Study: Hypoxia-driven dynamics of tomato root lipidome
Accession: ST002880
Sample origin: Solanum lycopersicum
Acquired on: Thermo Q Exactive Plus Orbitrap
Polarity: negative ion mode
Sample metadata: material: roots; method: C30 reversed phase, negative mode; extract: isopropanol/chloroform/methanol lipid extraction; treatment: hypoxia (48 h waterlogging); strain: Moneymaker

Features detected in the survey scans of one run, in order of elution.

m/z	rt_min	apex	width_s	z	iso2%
551.1985	25.52	3.1e5	11	1	6
112.9802	25.52	2.5e5	39	-	-
597.1884	25.52	2.0e5	20	1	-
114.9327	25.52	1.8e5	154	-	-
133.9223	25.52	1.8e5	114	-	-
117.9177	25.52	1.3e5	111	-	-
710.6668	25.52	1.0e5	7	-	-
643.1782	25.52	8.4e4	21	1	-
251.8851	25.52	7.9e4	11	-	-
437.2056	25.55	1.5e5	21	1	-
127.0387	25.55	1.1e5	41	-	-
193.0375	25.55	5.7e4	112	-	-
483.1954	25.55	5.6e4	21	-	-
112.9443	25.57	1.7e5	10	-	-
899.6981	25.57	6.2e4	26	-	-
113.0228	25.60	2.6e5	18	-	-
873.6825	25.60	1.5e5	7	1	-
239.0594	25.66	3.7e5	8	-	-
165.0398	25.66	2.6e5	10	-	-
313.0785	25.66	2.5e5	8	-	-
223.0279	25.66	1.4e5	11	-	-
112.9976	25.66	9.3e4	13	-	-
134.8934	25.68	5.1e5	15	-	-
116.9194	25.68	3.5e5	7	-	-
136.8904	25.68	1.9e5	11	-	-
754.6921	25.68	5.2e4	7	-	-
195.9914	25.71	6.3e4	10	-	-
944.7325	25.71	6.3e4	10	1	-
868.6796	25.74	1.6e5	6	-	-
710.6669	25.74	1.0e5	6	-	-
196.8538	25.76	7.6e4	11	-	-
194.8531	25.76	5.2e4	11	-	-
113.0234	25.79	2.7e5	11	-	-
193.8541	25.79	5.3e4	15	-	-
116.9195	25.82	4.1e5	28	-	-
294.9502	25.85	1.1e5	18	-	-
197.9624	25.87	5.1e5	8	-	-
180.9722	25.87	3.5e5	8	-	-
899.6980	25.87	2.5e5	8	1	18
170.8323	25.87	2.1e5	18	-	-
